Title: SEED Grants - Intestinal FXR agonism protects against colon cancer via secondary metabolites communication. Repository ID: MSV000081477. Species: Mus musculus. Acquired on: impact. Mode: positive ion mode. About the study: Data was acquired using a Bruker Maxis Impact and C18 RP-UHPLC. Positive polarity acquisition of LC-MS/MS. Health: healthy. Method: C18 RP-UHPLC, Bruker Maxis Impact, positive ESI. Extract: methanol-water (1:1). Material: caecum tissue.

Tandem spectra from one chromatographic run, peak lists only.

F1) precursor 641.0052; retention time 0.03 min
168.0227 ... 18 / 361.8916 ... 15 / 385.9042 ... 14 / 402.9015 ... 15 / 416.9528 ... 19 / 498.0365 ... 15 / 517.9996 ... 16 / 540.0043 ... 15 / 541.9968 ... 14 / 562.0069 ... 26 / 582.0110 ... 29 / 602.0214 ... 100 / 603.0312 ... 15 / 624.0051 ... 16

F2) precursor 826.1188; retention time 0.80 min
146.0607 ... 2 / 159.0910 ... 1 / 188.0708 ... 28 / 189.0755 ... 3 / 205.0974 ... 8 / 206.1006 ... 1 / 540.0073 ... 2 / 622.0295 ... 100 / 623.0314 ... 14 / 624.0367 ... 2

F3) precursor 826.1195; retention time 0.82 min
146.0606 ... 3 / 159.0910 ... 1 / 188.0707 ... 32 / 189.0744 ... 3 / 205.0975 ... 8 / 206.1004 ... 1 / 540.0056 ... 2 / 622.0291 ... 100 / 623.0317 ... 13 / 624.0315 ... 2

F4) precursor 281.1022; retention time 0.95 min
103.0558 ... 7 / 105.0702 ... 8 / 106.0542 ... 6 / 110.0621 ... 5 / 113.0689 ... 7 / 119.0337 ... 6 / 120.0839 ... 20 / 121.0831 ... 9 / 136.0621 ... 100 / 137.0513 ... 6 / 137.0692 ... 8 / 138.0573 ... 15 / 139.0556 ... 7 / 146.0603 ... 7 / 149.0217 ... 6 / 149.0574 ... 8 / 150.0566 ... 5 / 151.0262 ... 5 / 162.0401 ... 55 / 165.1043 ... 6 / 175.1267 ... 7 / 180.1112 ... 6 / 182.9217 ... 5 / 183.1117 ... 25 / 184.0065 ... 6 / 184.0920 ... 6 / 203.0770 ... 8 / 214.1232 ... 5 / 216.0027 ... 6 / 226.1629 ... 5 / 228.1084 ... 6 / 234.1178 ... 6 / 238.1625 ... 6 / 245.0301 ... 6 / 248.1050 ... 6 / 279.1693 ... 6

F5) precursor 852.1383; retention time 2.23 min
130.0605 ... 5 / 141.0547 ... 4 / 158.0169 ... 5 / 158.0963 ... 34 / 168.0768 ... 4 / 170.0979 ... 5 / 188.0702 ... 25 / 204.0873 ... 6 / 214.0878 ... 11 / 231.1120 ... 100 / 231.1742 ... 5 / 232.1149 ... 18 / 265.0839 ... 4 / 289.9427 ... 9 / 379.0426 ... 5 / 390.9829 ... 4 / 406.0032 ... 4 / 411.2356 ... 5 / 456.1613 ... 7 / 467.5652 ... 5 / 540.7346 ... 5 / 542.1417 ... 7 / 567.7783 ... 4 / 573.9172 ... 4 / 585.2265 ... 4 / 604.1525 ... 7 / 613.0985 ... 4 / 622.0267 ... 84 / 623.0411 ... 6 / 626.3142 ... 4 / 644.0115 ... 8 / 648.6365 ... 5 / 659.0698 ... 6 / 695.2396 ... 6 / 775.0213 ... 4 / 795.7220 ... 4

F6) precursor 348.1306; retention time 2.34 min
85.0381 ... 7 / 120.0359 ... 9 / 120.9785 ... 8 / 129.1016 ... 11 / 132.0434 ... 41 / 137.0509 ... 21 / 138.0975 ... 7 / 150.0389 ... 8 / 157.0718 ... 10 / 160.0808 ... 11 / 161.0964 ... 13 / 181.0536 ... 8 / 182.0475 ... 8 / 191.0872 ... 8 / 194.0975 ... 8 / 195.0887 ... 13 / 205.0588 ... 8 / 211.0845 ... 25 / 212.0892 ... 8 / 228.0599 ... 13 / 229.0968 ... 7 / 234.1274 ... 8 / 235.0851 ... 12 / 241.0620 ... 9 / 244.1083 ... 43 / 245.1130 ... 12 / 249.1179 ... 11 / 253.0961 ... 8 / 262.1173 ... 11 / 265.0923 ... 9 / 288.9825 ... 8 / 301.1147 ... 11 / 311.1024 ... 22 / 330.1171 ... 82 / 331.1253 ... 11 / 348.1310 ... 100

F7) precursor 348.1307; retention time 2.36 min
110.0992 ... 7 / 121.0399 ... 7 / 121.0686 ... 7 / 130.0664 ... 10 / 132.0444 ... 72 / 133.0515 ... 11 / 134.0646 ... 8 / 137.0478 ... 18 / 152.1092 ... 7 / 168.0842 ... 7 / 176.0707 ... 8 / 183.0811 ... 11 / 195.0935 ... 10 / 201.1260 ... 10 / 206.0818 ... 10 / 207.1033 ... 7 / 210.0897 ... 7 / 211.0841 ... 17 / 212.0772 ... 10 / 216.1105 ... 9 / 219.0913 ... 13 / 223.0807 ... 6 / 224.0956 ... 7 / 230.1132 ... 9 / 236.1047 ... 8 / 239.0983 ... 12 / 241.0691 ... 7 / 244.1065 ... 42 / 245.1133 ... 20 / 248.1372 ... 9 / 283.1087 ... 16 / 293.0901 ... 20 / 311.1031 ... 12 / 330.1221 ... 59 / 331.1216 ... 15 / 348.1305 ... 100

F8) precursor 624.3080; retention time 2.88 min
289.9431 ... 1 / 331.9536 ... 1 / 351.9590 ... 2 / 393.9711 ... 3 / 413.9746 ... 2 / 415.9707 ... 2 / 455.9871 ... 3 / 475.9933 ... 3 / 477.9902 ... 5 / 540.0057 ... 14 / 541.0096 ... 2 / 558.0181 ... 4 / 622.0283 ... 100

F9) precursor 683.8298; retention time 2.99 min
101.0705 ... 4 / 116.0755 ... 3 / 129.1006 ... 6 / 137.0483 ... 4 / 156.0759 ... 4 / 179.0691 ... 4 / 182.0826 ... 4 / 197.1292 ... 4 / 201.1302 ... 4 / 211.1418 ... 4 / 214.1213 ... 5 / 230.1150 ... 6 / 234.1210 ... 5 / 240.1034 ... 6 / 241.0836 ... 3 / 241.1259 ... 4 / 251.0846 ... 4 / 258.1104 ... 7 / 272.1185 ... 5 / 278.1409 ... 5 / 297.1163 ... 4 / 368.1548 ... 6 / 369.1656 ... 4 / 387.1554 ... 4 / 400.1638 ... 4 / 427.1127 ... 4 / 497.2029 ... 3 / 540.0045 ... 9 / 550.7973 ... 5 / 611.2138 ... 4 / 613.3661 ... 13 / 622.0289 ... 100 / 623.0229 ... 11 / 624.0318 ... 4 / 626.2124 ... 4 / 646.1884 ... 5

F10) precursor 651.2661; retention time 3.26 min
116.0698 ... 5 / 120.0839 ... 4 / 136.0731 ... 6 / 146.0586 ... 5 / 147.0461 ... 4 / 159.0759 ... 3 / 164.0719 ... 5 / 173.1498 ... 3 / 192.0683 ... 5 / 198.0924 ... 3 / 236.0611 ... 3 / 243.0554 ... 4 / 244.0966 ... 4 / 245.1479 ... 5 / 246.1366 ... 3 / 261.1224 ... 15 / 283.1128 ... 4 / 302.1227 ... 3 / 303.1318 ... 45 / 304.1408 ... 9 / 313.1177 ... 4 / 316.1684 ... 3 / 320.1389 ... 6 / 321.1439 ... 100 / 322.1482 ... 19 / 347.1599 ... 4 / 355.2387 ... 5 / 378.1086 ... 4 / 380.2023 ... 4 / 405.1657 ... 3 / 463.1086 ... 4 / 497.2445 ... 3 / 547.1533 ... 4 / 554.1525 ... 4 / 579.5994 ... 3 / 587.2501 ... 4

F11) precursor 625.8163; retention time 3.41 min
129.1020 ... 2 / 187.1441 ... 16 / 188.1439 ... 2 / 215.1407 ... 2 / 217.1351 ... 2 / 244.1307 ... 2 / 245.1262 ... 1 / 245.9367 ... 2 / 287.9469 ... 2 / 289.9400 ... 2 / 331.9572 ... 1 / 332.9423 ... 2 / 353.9544 ... 1 / 393.9684 ... 3 / 394.9749 ... 1 / 395.9708 ... 1 / 413.9766 ... 2 / 415.9712 ... 2 / 416.9694 ... 2 / 455.9888 ... 1 / 456.9911 ... 2 / 457.9992 ... 1 / 475.9891 ... 2 / 476.9986 ... 3 / 477.9877 ... 2 / 478.9901 ... 3 / 479.9935 ... 1 / 490.2699 ... 1 / 540.0104 ... 6 / 541.0074 ... 10 / 542.0129 ... 3 / 558.0128 ... 2 / 559.0179 ... 3 / 622.0286 ... 24 / 623.0325 ... 100 / 624.0364 ... 21

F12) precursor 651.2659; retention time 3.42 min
130.0660 ... 16 / 135.0886 ... 12 / 159.0856 ... 12 / 187.1050 ... 9 / 213.0853 ... 10 / 215.1012 ... 11 / 227.1144 ... 10 / 229.1173 ... 9 / 231.1710 ... 9 / 244.1153 ... 9 / 251.1026 ... 11 / 258.1538 ... 10 / 261.1272 ... 12 / 264.1234 ... 9 / 273.1180 ... 9 / 279.1436 ... 11 / 303.1336 ... 72 / 311.1035 ... 10 / 319.1269 ... 11 / 321.1450 ... 100 / 322.1422 ... 29 / 331.2010 ... 9 / 342.1436 ... 12 / 374.1755 ... 9 / 398.1331 ... 13 / 467.6962 ... 9 / 479.1704 ... 9 / 503.2271 ... 10 / 516.2434 ... 9 / 542.1149 ... 10 / 564.5394 ... 9 / 589.2568 ... 10 / 622.0149 ... 11 / 644.2739 ... 9 / 647.6656 ... 11 / 648.2924 ... 12

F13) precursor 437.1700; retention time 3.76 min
107.0908 ... 10 / 114.0616 ... 7 / 120.0632 ... 8 / 133.0992 ... 8 / 136.0745 ... 9 / 166.0857 ... 11 / 185.0649 ... 7 / 187.0748 ... 8 / 189.1290 ... 7 / 194.1059 ... 8 / 197.1302 ... 12 / 198.0901 ... 11 / 201.0950 ... 9 / 209.1283 ... 10 / 216.1650 ... 8 / 227.1413 ... 8 / 229.1922 ... 8 / 249.1090 ... 9 / 251.0826 ... 8 / 263.0731 ... 10 / 279.0781 ... 9 / 286.0906 ... 8 / 321.1642 ... 9 / 328.1964 ... 11 / 335.0907 ... 8 / 348.2754 ... 8 / 349.0676 ... 11 / 359.7068 ... 9 / 363.0802 ... 10 / 363.1959 ... 8 / 378.0996 ... 100 / 379.1022 ... 13 / 382.1029 ... 8 / 420.1416 ... 47 / 429.2003 ... 8 / 435.2279 ... 12

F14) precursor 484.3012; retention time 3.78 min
110.0717 ... 19 / 120.0791 ... 14 / 130.0898 ... 12 / 135.1144 ... 6 / 156.0751 ... 23 / 157.1067 ... 9 / 175.1117 ... 8 / 175.1414 ... 7 / 215.1395 ... 7 / 217.1111 ... 12 / 249.1548 ... 9 / 251.1048 ... 7 / 257.1283 ... 9 / 258.1344 ... 18 / 277.1339 ... 7 / 282.1087 ... 7 / 286.1405 ... 7 / 287.1340 ... 10 / 289.1703 ... 6 / 290.1493 ... 7 / 293.2055 ... 6 / 301.1093 ... 7 / 313.0720 ... 9 / 315.2360 ... 6 / 340.9218 ... 7 / 347.1716 ... 7 / 362.1560 ... 9 / 393.1753 ... 12 / 404.1181 ... 7 / 410.2890 ... 6 / 436.2813 ... 7 / 438.2932 ... 43 / 440.3120 ... 13 / 466.2893 ... 11 / 482.2818 ... 18 / 484.3041 ... 100

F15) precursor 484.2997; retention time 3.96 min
110.0726 ... 39 / 127.0597 ... 7 / 131.0159 ... 7 / 150.0617 ... 10 / 156.0780 ... 54 / 157.0788 ... 9 / 157.1186 ... 10 / 158.1157 ... 7 / 159.1185 ... 14 / 166.0849 ... 13 / 175.1104 ... 8 / 182.0969 ... 10 / 209.1318 ... 10 / 211.1305 ... 15 / 228.1556 ... 10 / 231.1754 ... 7 / 236.1068 ... 8 / 241.0889 ... 8 / 242.0896 ... 10 / 243.0868 ... 8 / 261.1044 ... 8 / 264.1763 ... 8 / 270.0201 ... 8 / 270.1914 ... 11 / 271.9817 ... 8 / 280.1546 ... 8 / 293.2180 ... 8 / 336.1772 ... 9 / 352.1501 ... 8 / 360.1208 ... 10 / 367.2253 ... 10 / 387.1336 ... 14 / 406.2123 ... 8 / 438.2959 ... 30 / 439.2983 ... 18 / 484.2991 ... 100

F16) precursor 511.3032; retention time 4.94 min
101.0615 ... 4 / 109.1002 ... 5 / 115.0335 ... 4 / 121.1110 ... 4 / 147.0435 ... 4 / 173.0928 ... 4 / 174.1378 ... 5 / 175.1482 ... 6 / 193.1599 ... 4 / 197.0506 ... 6 / 202.1136 ... 5 / 213.1602 ... 7 / 223.0909 ... 4 / 224.1053 ... 10 / 243.2999 ... 4 / 245.1873 ... 5 / 252.1705 ... 4 / 265.1428 ... 6 / 299.1277 ... 4 / 329.2085 ... 4 / 349.0998 ... 5 / 357.1912 ... 5 / 379.2885 ... 5 / 407.3137 ... 5 / 414.3269 ... 5 / 422.6763 ... 4 / 437.3090 ... 5 / 441.3115 ... 6 / 460.3295 ... 5 / 465.2567 ... 4 / 467.2525 ... 5 / 472.2344 ... 5 / 481.2197 ... 4 / 481.2602 ... 6 / 509.2961 ... 5 / 511.2999 ... 100

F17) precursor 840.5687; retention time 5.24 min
110.0740 ... 18 / 125.0798 ... 9 / 129.1008 ... 18 / 181.0623 ... 10 / 183.1144 ... 9 / 186.1214 ... 9 / 201.1236 ... 15 / 202.0805 ... 8 / 212.1369 ... 8 / 214.1237 ... 12 / 216.0976 ... 8 / 226.1175 ... 8 / 227.0666 ... 10 / 227.1026 ... 9 / 243.1322 ... 8 / 251.1032 ... 10 / 301.1548 ... 9 / 324.1126 ... 8 / 343.1672 ... 9 / 353.2415 ... 9 / 355.2593 ... 8 / 386.1968 ... 9 / 409.1666 ... 22 / 429.2628 ... 8 / 431.2721 ... 100 / 432.2840 ... 44 / 449.2912 ... 17 / 495.2658 ... 11 / 591.5887 ... 8 / 656.3159 ... 8 / 756.6321 ... 8 / 790.0161 ... 9 / 803.4353 ... 10 / 818.2070 ... 8 / 829.4340 ... 8 / 838.4556 ... 9

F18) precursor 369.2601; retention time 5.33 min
120.0913 ... 7 / 147.1130 ... 8 / 148.1154 ... 9 / 151.0250 ... 14 / 154.0813 ... 8 / 173.1278 ... 10 / 177.1265 ... 5 / 199.1431 ... 6 / 211.0232 ... 6 / 219.1052 ... 6 / 232.0590 ... 6 / 233.0805 ... 7 / 233.1560 ... 8 / 242.1527 ... 6 / 257.1483 ... 5 / 263.1464 ... 12 / 265.1917 ... 6 / 266.2019 ... 8 / 283.1581 ... 7 / 289.9360 ... 8 / 305.1305 ... 5 / 325.2044 ... 6 / 342.0880 ... 7 / 346.1941 ... 6 / 352.2352 ... 5 / 353.1915 ... 6 / 355.2562 ... 6 / 369.2598 ... 100

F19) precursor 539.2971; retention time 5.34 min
81.0710 ... 5 / 101.0571 ... 4 / 117.0701 ... 5 / 129.1021 ... 5 / 139.0768 ... 5 / 141.1074 ... 5 / 161.1395 ... 5 / 182.0785 ... 15 / 185.1319 ... 5 / 190.0814 ... 4 / 191.1283 ... 6 / 221.1082 ... 5 / 225.0357 ... 4 / 232.0914 ... 5 / 235.1545 ... 5 / 246.0911 ... 6 / 246.1979 ... 4 / 248.1700 ... 8 / 275.0372 ... 5 / 277.1917 ... 5 / 285.2427 ... 5 / 306.1722 ... 4 / 356.2721 ... 5 / 407.2759 ... 5 / 408.3053 ... 5 / 419.2664 ... 5 / 427.1508 ... 5 / 440.2938 ... 4 / 444.2899 ... 5 / 476.2012 ... 7 / 493.3008 ... 8 / 496.3106 ... 5 / 511.2904 ... 5 / 521.2975 ... 6 / 523.2413 ... 5 / 539.2972 ... 100

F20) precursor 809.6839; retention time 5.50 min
110.0694 ... 1 / 116.0750 ... 2 / 120.0798 ... 6 / 129.1009 ... 4 / 136.0752 ... 5 / 137.0787 ... 2 / 141.0214 ... 1 / 147.1154 ... 2 / 169.0947 ... 1 / 186.0839 ... 2 / 201.0364 ... 1 / 201.1631 ... 2 / 244.0926 ... 3 / 254.1487 ... 4 / 257.1239 ... 2 / 277.1475 ... 2 / 314.1469 ... 2 / 319.1935 ... 2 / 359.2034 ... 2 / 399.1874 ... 2 / 403.1962 ... 2 / 409.3444 ... 2 / 410.1652 ... 2 / 413.2656 ... 12 / 414.2935 ... 7 / 415.2808 ... 100 / 416.2851 ... 33 / 416.3566 ... 2 / 417.1897 ... 2 / 417.2881 ... 5 / 429.2447 ... 2 / 524.3033 ... 3 / 653.9525 ... 1 / 656.3568 ... 2 / 658.9924 ... 2 / 665.1358 ... 2

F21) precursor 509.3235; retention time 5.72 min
107.0472 ... 3 / 109.0680 ... 3 / 121.1057 ... 3 / 131.0813 ... 3 / 157.1040 ... 3 / 168.0999 ... 2 / 173.1564 ... 2 / 182.0725 ... 2 / 184.0711 ... 2 / 191.1446 ... 3 / 197.1167 ... 3 / 203.1077 ... 3 / 203.1752 ... 2 / 209.1114 ... 3 / 217.1247 ... 2 / 233.1583 ... 2 / 235.1965 ... 2 / 238.1376 ... 2 / 241.0958 ... 3 / 243.2055 ... 3 / 245.1546 ... 2 / 256.1354 ... 2 / 257.2264 ... 2 / 274.1108 ... 2 / 283.0997 ... 2 / 288.1912 ... 2 / 303.2807 ... 2 / 305.3008 ... 2 / 348.3004 ... 3 / 361.2310 ... 2 / 384.2312 ... 2 / 418.7687 ... 2 / 433.2046 ... 3 / 461.7592 ... 2 / 507.3388 ... 2 / 509.3223 ... 100

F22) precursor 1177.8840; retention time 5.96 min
339.2679 ... 6 / 340.2711 ... 1 / 357.2781 ... 100 / 358.2817 ... 24 / 359.2850 ... 3 / 375.2888 ... 16 / 376.2925 ... 4 / 393.3003 ... 2 / 767.5807 ... 3 / 768.5841 ... 1 / 785.5912 ... 13 / 786.5947 ... 7 / 787.5970 ... 2

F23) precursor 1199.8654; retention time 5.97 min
413.2659 ... 3 / 415.2812 ... 100 / 416.2848 ... 25 / 417.2877 ... 3 / 433.2916 ... 25 / 434.2954 ... 6 / 435.2974 ... 1 / 807.5731 ... 20 / 808.5765 ... 10 / 809.5817 ... 2

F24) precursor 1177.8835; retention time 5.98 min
339.2676 ... 6 / 340.2720 ... 1 / 357.2781 ... 100 / 358.2814 ... 25 / 359.2847 ... 3 / 375.2888 ... 16 / 376.2922 ... 4 / 393.2996 ... 2 / 767.5803 ... 2 / 768.5844 ... 1 / 785.5903 ... 12 / 786.5939 ... 6 / 787.5986 ... 2

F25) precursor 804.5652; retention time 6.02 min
122.1016 ... 4 / 136.0747 ... 7 / 139.0680 ... 5 / 168.1156 ... 4 / 169.1039 ... 4 / 173.0416 ... 4 / 217.0843 ... 5 / 226.1289 ... 4 / 236.1681 ... 5 / 281.2190 ... 4 / 337.2514 ... 4 / 355.2555 ... 5 / 357.2736 ... 16 / 358.2833 ... 7 / 373.2696 ... 4 / 393.3530 ... 5 / 413.2660 ... 100 / 414.2715 ... 12 / 415.2130 ... 5 / 415.2826 ... 77 / 416.2831 ... 6 / 427.1952 ... 4 / 432.2114 ... 5 / 433.2930 ... 28 / 440.3454 ... 4 / 450.3202 ... 4 / 510.7636 ... 5 / 565.3253 ... 4 / 565.9579 ... 4 / 573.1847 ... 4 / 599.0319 ... 6 / 749.6984 ... 4 / 777.9886 ... 5 / 781.3934 ... 4 / 794.9313 ... 4 / 801.9656 ... 5

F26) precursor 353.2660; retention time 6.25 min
81.0465 ... 5 / 87.0261 ... 5 / 91.0550 ... 5 / 102.0649 ... 5 / 119.0874 ... 5 / 134.0252 ... 5 / 137.1108 ... 5 / 139.0133 ... 4 / 144.0450 ... 5 / 145.1093 ... 6 / 149.0610 ... 5 / 152.0221 ... 4 / 158.0909 ... 4 / 162.0496 ... 5 / 169.9756 ... 5 / 179.0349 ... 100 / 180.0382 ... 16 / 197.0436 ... 40 / 197.1309 ... 7 / 198.0448 ... 6 / 210.9159 ... 5 / 211.9984 ... 5 / 230.0541 ... 5 / 240.2668 ... 4 / 246.8009 ... 6 / 257.0953 ... 4 / 259.1026 ... 4 / 278.9692 ... 4 / 282.1065 ... 5 / 286.0999 ... 5 / 291.1673 ... 5 / 331.9487 ... 4 / 335.3119 ... 5 / 351.1216 ... 4 / 351.2985 ... 6 / 353.2644 ... 17

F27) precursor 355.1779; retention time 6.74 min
97.9703 ... 5 / 103.0698 ... 6 / 112.9879 ... 6 / 117.9927 ... 7 / 130.9985 ... 9 / 149.0124 ... 10 / 165.0262 ... 6 / 167.0351 ... 8 / 174.9904 ... 15 / 182.9954 ... 9 / 185.0142 ... 13 / 187.9139 ... 5 / 189.0045 ... 31 / 191.0305 ... 8 / 199.0251 ... 12 / 203.0212 ... 9 / 207.0650 ... 5 / 210.0827 ... 5 / 215.0137 ... 6 / 215.0545 ... 6 / 219.0686 ... 6 / 229.0338 ... 7 / 239.0297 ... 6 / 243.0861 ... 8 / 248.8179 ... 6 / 255.0847 ... 5 / 261.0966 ... 8 / 271.1213 ... 11 / 276.0444 ... 5 / 277.0660 ... 5 / 284.0977 ... 8 / 319.1936 ... 64 / 320.1966 ... 12 / 335.1692 ... 7 / 337.2064 ... 100 / 338.2045 ... 22

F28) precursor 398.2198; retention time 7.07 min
131.0008 ... 33 / 149.0098 ... 20 / 165.0169 ... 11 / 170.9959 ... 34 / 171.0314 ... 12 / 173.0092 ... 12 / 174.9896 ... 53 / 176.9859 ... 13 / 177.0065 ... 15 / 181.0501 ... 15 / 185.0107 ... 62 / 187.0049 ... 23 / 187.0227 ... 18 / 189.0054 ... 60 / 191.0015 ... 22 / 195.0676 ... 15 / 199.0256 ... 34 / 201.0187 ... 15 / 203.0215 ... 31 / 205.0182 ... 16 / 213.0396 ... 17 / 215.0570 ... 30 / 217.0395 ... 11 / 253.0720 ... 12 / 271.0862 ... 11 / 284.0929 ... 27 / 335.1691 ... 36 / 336.1656 ... 11 / 337.1801 ... 45 / 339.2183 ... 26 / 350.3419 ... 16 / 351.1624 ... 12 / 353.1758 ... 29 / 355.1931 ... 100 / 356.1940 ... 21 / 357.2310 ... 24

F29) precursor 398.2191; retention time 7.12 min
131.0004 ... 28 / 142.9994 ... 17 / 149.0127 ... 19 / 155.0126 ... 20 / 157.0161 ... 36 / 167.0378 ... 18 / 170.9966 ... 26 / 173.0069 ... 26 / 174.9908 ... 53 / 181.0504 ... 21 / 183.0427 ... 18 / 185.0112 ... 57 / 187.0274 ... 21 / 189.0066 ... 100 / 190.9996 ... 39 / 199.0272 ... 38 / 203.0212 ... 51 / 205.0157 ... 34 / 209.0869 ... 17 / 213.0419 ... 27 / 215.0230 ... 18 / 215.0606 ... 37 / 217.0372 ... 23 / 243.0606 ... 19 / 271.0813 ... 21 / 284.0904 ... 17 / 335.1671 ... 54 / 337.1848 ... 41 / 339.1851 ... 24 / 339.2207 ... 43 / 350.3465 ... 20 / 353.1792 ... 46 / 355.1919 ... 78 / 356.1953 ... 16 / 357.1908 ... 20 / 357.2313 ... 29

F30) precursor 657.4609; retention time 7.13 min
109.0272 ... 15 / 131.0008 ... 8 / 170.9953 ... 19 / 173.0161 ... 12 / 174.9891 ... 10 / 176.9948 ... 9 / 185.0137 ... 15 / 189.0057 ... 27 / 191.0232 ... 14 / 199.0267 ... 23 / 201.0223 ... 11 / 203.0201 ... 26 / 207.0029 ... 21 / 215.0573 ... 22 / 245.0551 ... 9 / 271.0753 ... 11 / 271.1003 ... 15 / 289.0919 ... 26 / 291.0935 ... 8 / 299.1137 ... 31 / 301.1012 ... 11 / 335.1538 ... 10 / 337.1036 ... 17 / 337.1771 ... 18 / 338.1912 ... 9 / 339.1783 ... 31 / 341.1815 ... 13 / 346.2697 ... 15 / 354.1948 ... 9 / 355.1909 ... 100 / 356.1927 ... 39 / 357.1912 ... 55 / 360.2667 ... 11 / 373.1833 ... 14 / 375.2042 ... 8 / 657.4655 ... 13

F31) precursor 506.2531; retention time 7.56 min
79.0158 ... 3 / 95.0521 ... 4 / 103.0570 ... 5 / 105.0703 ... 100 / 106.0737 ... 6 / 111.0433 ... 14 / 115.0406 ... 3 / 119.0484 ... 19 / 121.0623 ... 7 / 122.0701 ... 4 / 125.0031 ... 4 / 129.0529 ... 7 / 135.1211 ... 3 / 137.0611 ... 5 / 149.1338 ... 2 / 157.1029 ... 6 / 161.1152 ... 2 / 173.0364 ... 4 / 176.1544 ... 2 / 182.0559 ... 3 / 185.0020 ... 3 / 193.0854 ... 5 / 199.1059 ... 2 / 241.8967 ... 3 / 247.0915 ... 3 / 249.1122 ... 53 / 250.1134 ... 11 / 369.1637 ... 4 / 372.0167 ... 3 / 384.7235 ... 2 / 385.1575 ... 2 / 424.4671 ... 2 / 450.3172 ... 2 / 465.3377 ... 5 / 487.3746 ... 2 / 490.2296 ... 3

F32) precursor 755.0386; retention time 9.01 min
117.0921 ... 45 / 133.9904 ... 30 / 149.0990 ... 38 / 161.1403 ... 32 / 175.1342 ... 100 / 225.1091 ... 29 / 233.1779 ... 60 / 258.9935 ... 41 / 309.0864 ... 37 / 313.1918 ... 35 / 331.2071 ... 44 / 389.2519 ... 69 / 417.3194 ... 27 / 435.2763 ... 32 / 445.2394 ... 28 / 445.2831 ... 56 / 447.2839 ... 96 / 485.3260 ... 29 / 487.3150 ... 45 / 503.3232 ... 27 / 504.3234 ... 31 / 505.3361 ... 32 / 506.3362 ... 48 / 515.5671 ... 27 / 533.3483 ... 30 / 535.3417 ... 29 / 539.0599 ... 27 / 563.3756 ... 72 / 619.4076 ... 54 / 620.7261 ... 41 / 621.4153 ... 57 / 662.6892 ... 30 / 679.4750 ... 64 / 701.8310 ... 37 / 737.5259 ... 57 / 739.5050 ... 35

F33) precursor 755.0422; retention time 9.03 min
117.0914 ... 100 / 123.1209 ... 27 / 133.0856 ... 28 / 157.1214 ... 82 / 175.1319 ... 47 / 186.0836 ... 26 / 214.0757 ... 29 / 229.9876 ... 26 / 233.1769 ... 76 / 251.1982 ... 37 / 261.8975 ... 29 / 284.8206 ... 49 / 329.2060 ... 31 / 389.2454 ... 32 / 389.2778 ... 30 / 402.7362 ... 28 / 404.7404 ... 28 / 411.6992 ... 29 / 411.7264 ... 31 / 413.7120 ... 27 / 417.7444 ... 27 / 445.2750 ... 59 / 446.7113 ... 34 / 447.2919 ... 51 / 453.2495 ... 30 / 496.0647 ... 27 / 505.3392 ... 80 / 506.3710 ... 28 / 553.1273 ... 34 / 563.3815 ... 91 / 588.0557 ... 30 / 616.4858 ... 29 / 621.4220 ... 100 / 622.4203 ... 43 / 711.1511 ... 32 / 737.5120 ... 30

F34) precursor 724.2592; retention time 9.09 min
106.0342 ... 2 / 117.0928 ... 2 / 118.0922 ... 2 / 165.1114 ... 2 / 175.0345 ... 1 / 177.1106 ... 2 / 219.1714 ... 2 / 222.9760 ... 2 / 277.7999 ... 2 / 282.9477 ... 2 / 285.8117 ... 2 / 361.7246 ... 2 / 388.1736 ... 1 / 415.1158 ... 2 / 436.1227 ... 2 / 530.9816 ... 2 / 549.2087 ... 2 / 583.9269 ... 2 / 622.0660 ... 2 / 627.1628 ... 3 / 628.1628 ... 2 / 629.1811 ... 3 / 633.1140 ... 2 / 654.1220 ... 2 / 667.2094 ... 8 / 668.2076 ... 3 / 669.1920 ... 3 / 683.1682 ... 2 / 683.2335 ... 100 / 684.2375 ... 35 / 684.4484 ... 2 / 685.2317 ... 47 / 685.5142 ... 2 / 686.2408 ... 12 / 687.2447 ... 4 / 701.2440 ... 3

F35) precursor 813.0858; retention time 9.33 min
115.0761 ... 39 / 117.0921 ... 52 / 133.0809 ... 14 / 157.1238 ... 16 / 175.1327 ... 100 / 186.8842 ... 15 / 195.1204 ... 16 / 215.1470 ... 16 / 216.9229 ... 15 / 233.1727 ... 43 / 235.1656 ... 18 / 251.1814 ... 15 / 263.1268 ... 16 / 302.8235 ... 19 / 331.2126 ... 32 / 351.1310 ... 15 / 389.2523 ... 58 / 427.2677 ... 25 / 445.2784 ... 20 / 447.2948 ... 59 / 449.2891 ... 14 / 469.3050 ... 19 / 505.3353 ... 98 / 549.1003 ... 14 / 561.3601 ... 19 / 563.3676 ... 46 / 564.3821 ... 26 / 621.4163 ... 58 / 622.4210 ... 36 / 679.4604 ... 36 / 681.4469 ... 20 / 737.5001 ... 26 / 738.4850 ... 21 / 740.5160 ... 16 / 760.8115 ... 19 / 795.5484 ... 32

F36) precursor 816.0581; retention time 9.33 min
117.0919 ... 6 / 175.1350 ... 11 / 177.1153 ... 5 / 177.1328 ... 5 / 184.8943 ... 6 / 241.1712 ... 4 / 247.1692 ... 5 / 313.1981 ... 13 / 322.7110 ... 4 / 331.2557 ... 5 / 332.2182 ... 6 / 348.8062 ... 5 / 361.0460 ... 4 / 370.9124 ... 4 / 371.2410 ... 5 / 389.2487 ... 11 / 447.2950 ... 23 / 448.2882 ... 5 / 503.3309 ... 7 / 505.3355 ... 8 / 506.3350 ... 8 / 563.3789 ... 14 / 564.3702 ... 11 / 621.4015 ... 12 / 622.4239 ... 5 / 623.4169 ... 5 / 662.4448 ... 5 / 663.4523 ... 5 / 679.4619 ... 13 / 699.4792 ... 5 / 735.4899 ... 5 / 737.4973 ... 7 / 738.5085 ... 10 / 793.5131 ... 5 / 814.1253 ... 5 / 816.0599 ... 100

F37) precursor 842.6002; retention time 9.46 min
99.0798 ... 12 / 117.0925 ... 11 / 157.1259 ... 20 / 175.1330 ... 19 / 233.1759 ... 11 / 234.1806 ... 10 / 255.1562 ... 10 / 291.2190 ... 10 / 371.2360 ... 14 / 389.2541 ... 15 / 409.7634 ... 9 / 445.2883 ... 12 / 447.2923 ... 22 / 448.2946 ... 12 / 493.6628 ... 9 / 505.3327 ... 18 / 551.7009 ... 10 / 563.3792 ... 9 / 564.3811 ... 12 / 583.3849 ... 11 / 612.4151 ... 9 / 619.3994 ... 13 / 621.4258 ... 28 / 641.4230 ... 13 / 661.4517 ... 12 / 679.4613 ... 19 / 699.9780 ... 15 / 737.5029 ... 14 / 795.5554 ... 16 / 796.5595 ... 11 / 835.5766 ... 9 / 840.0839 ... 33 / 840.3301 ... 100 / 840.5783 ... 40 / 840.8181 ... 30 / 841.0886 ... 28

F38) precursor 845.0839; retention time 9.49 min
99.0816 ... 4 / 115.0777 ... 6 / 117.0922 ... 16 / 157.1208 ... 5 / 159.1414 ... 5 / 173.1642 ... 4 / 175.1344 ... 15 / 186.1253 ... 4 / 233.1756 ... 13 / 291.2184 ... 9 / 313.2057 ... 7 / 314.1987 ... 4 / 331.2074 ... 7 / 380.2377 ... 4 / 389.2481 ... 12 / 429.2999 ... 7 / 445.2742 ... 4 / 447.2942 ... 20 / 448.2825 ... 4 / 487.3328 ... 4 / 505.3333 ... 13 / 513.0141 ... 4 / 519.6945 ... 4 / 521.3083 ... 4 / 561.3606 ... 4 / 563.3789 ... 13 / 564.3868 ... 6 / 621.4159 ... 15 / 622.4221 ... 10 / 679.4639 ... 8 / 737.5015 ... 8 / 752.8347 ... 4 / 795.5451 ... 8 / 796.5497 ... 4 / 843.5819 ... 5 / 845.0829 ... 100

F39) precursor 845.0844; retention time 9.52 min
100.0889 ... 3 / 115.0745 ... 4 / 117.0936 ... 10 / 145.0547 ... 3 / 175.1336 ... 7 / 186.1231 ... 5 / 215.1477 ... 6 / 233.1710 ... 13 / 244.1653 ... 5 / 284.8146 ... 4 / 291.2088 ... 5 / 349.2536 ... 4 / 389.2519 ... 11 / 390.2519 ... 4 / 409.2705 ... 4 / 447.2918 ... 14 / 448.3001 ... 5 / 487.3201 ... 5 / 505.3434 ... 13 / 506.3367 ... 9 / 547.8641 ... 3 / 563.3793 ... 12 / 564.3846 ... 10 / 612.4095 ... 4 / 621.4227 ... 5 / 669.4337 ... 3 / 679.4639 ... 12 / 680.4625 ... 9 / 681.4667 ... 4 / 737.5038 ... 11 / 738.5055 ... 8 / 743.2943 ... 3 / 795.5492 ... 15 / 826.8317 ... 3 / 843.5610 ... 3 / 845.0836 ... 100

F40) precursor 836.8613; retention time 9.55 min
115.0775 ... 29 / 117.0906 ... 63 / 157.1235 ... 29 / 175.1328 ... 100 / 215.1517 ... 24 / 233.1737 ... 89 / 255.1546 ... 23 / 291.2167 ... 24 / 313.2006 ... 29 / 389.2511 ... 34 / 409.2646 ... 42 / 438.7966 ... 21 / 447.2955 ... 25 / 448.3000 ... 21 / 467.3108 ... 28 / 487.3240 ... 28 / 496.3270 ... 23 / 505.3367 ... 53 / 512.6732 ... 23 / 525.3523 ... 35 / 554.3674 ... 30 / 563.3755 ... 40 / 583.3956 ... 31 / 612.4086 ... 31 / 621.4200 ... 52 / 641.9324 ... 37 / 670.4581 ... 25 / 679.4642 ... 29 / 680.4653 ... 22 / 699.4724 ... 21 / 699.9835 ... 29 / 737.5045 ... 44 / 738.5071 ... 23 / 758.0275 ... 26 / 795.5452 ... 35 / 816.0485 ... 22
